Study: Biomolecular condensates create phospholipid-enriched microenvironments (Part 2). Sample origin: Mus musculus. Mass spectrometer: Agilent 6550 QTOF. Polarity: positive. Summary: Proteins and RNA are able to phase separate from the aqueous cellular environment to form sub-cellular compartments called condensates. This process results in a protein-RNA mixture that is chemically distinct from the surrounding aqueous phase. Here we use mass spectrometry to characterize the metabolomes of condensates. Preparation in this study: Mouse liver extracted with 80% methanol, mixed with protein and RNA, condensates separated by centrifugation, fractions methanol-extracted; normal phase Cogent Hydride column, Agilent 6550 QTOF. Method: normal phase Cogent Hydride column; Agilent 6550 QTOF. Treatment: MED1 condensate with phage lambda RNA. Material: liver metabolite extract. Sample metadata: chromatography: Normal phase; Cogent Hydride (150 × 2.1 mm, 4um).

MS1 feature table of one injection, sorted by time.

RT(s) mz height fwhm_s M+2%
182 345.1 2.1e4 31 -
183 122.1 2.0e4 15 -
184 482.4 1.4e4 8 -
185 948.7 2.0e4 8 -
185 834.6 1.6e4 8 -
186 315.3 2.9e4 47 -
186 697.3 1.7e4 15 -
188 316.2 1.6e4 5 -
189 196.1 1.6e4 7 -
190 746.6 2.1e4 20 -
192 860.7 1.6e4 4 -
192 197.1 1.6e4 5 -
197 266.1 2.1e4 9 -
201 360.3 1.8e4 21 -
202 301.2 2.7e4 13 -
202 260.2 1.8e4 14 -
203 167.1 1.7e4 6 -
204 121.1 3.6e4 37 -
204 358.3 1.8e4 10 -
207 372.3 1.7e4 13 -
213 246.2 1.8e4 20 -
221 603.3 3.2e4 19 -
223 256.2 3.4e4 14 -
223 906.2 2.6e4 15 -
242 177.1 2.9e4 35 -
266 283.2 3.6e4 45 -
278 284.1 3.4e4 22 -
278 213.2 2.6e4 37 -
279 342.0 2.5e4 27 -
280 609.1 2.5e4 28 -
281 285.2 2.3e4 19 -
285 638.1 3.6e4 54 -
286 299.3 2.3e4 13 -
287 654.3 2.1e4 20 -
289 227.2 3.4e4 38 -
289 255.2 2.9e4 47 -
289 213.2 2.7e4 29 -
289 313.3 2.7e4 18 -
289 271.2 2.3e4 12 -
289 257.2 2.0e4 9 -
